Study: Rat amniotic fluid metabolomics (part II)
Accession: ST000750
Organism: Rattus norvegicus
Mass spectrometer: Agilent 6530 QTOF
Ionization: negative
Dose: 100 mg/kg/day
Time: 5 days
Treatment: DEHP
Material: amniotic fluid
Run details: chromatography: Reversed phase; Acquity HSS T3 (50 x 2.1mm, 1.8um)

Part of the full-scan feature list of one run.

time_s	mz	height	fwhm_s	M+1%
81	611.146	1.0e3	4	-
81	209.061	9.5e2	5	-
82	238.886	1.1e3	4	-
82	310.085	9.6e2	3	-
82	320.061	3.3e3	5	-
82	266.057	2.7e3	4	-
83	400.109	1.7e3	3	-
83	147.023	1.4e3	7	-
83	301.106	9.7e2	4	-
84	222.988	4.8e3	5	-
84	229.068	4.2e3	3	-
84	239.016	1.2e3	6	-
84	162.997	2.2e3	4	-
84	269.085	1.9e3	13	-
84	144.031	1.4e3	4	-
84	199.028	1.0e3	4	-
84	228.985	9.8e2	4	-
85	232.999	1.7e3	6	-
85	209.063	1.1e3	5	-
85	318.091	1.8e3	6	-
85	283.100	1.3e3	5	-
86	154.918	4.3e3	28	-
86	164.835	2.2e3	14	-
86	418.140	1.2e3	5	-
86	285.069	1.2e3	4	-
86	194.927	2.2e3	19	-
86	289.066	1.9e3	5	-
86	199.030	1.1e3	11	-
87	188.002	4.7e3	9	-
87	400.112	3.3e3	5	43
87	293.057	2.2e3	5	-
87	304.080	2.1e3	6	-
87	290.078	1.4e3	11	-
87	145.058	3.4e3	5	-
87	129.021	3.1e3	6	-
87	377.151	3.0e3	12	19
87	257.078	2.8e3	8	-
87	173.010	2.4e3	5	-
87	190.046	2.4e3	4	-
87	270.078	2.0e3	5	18
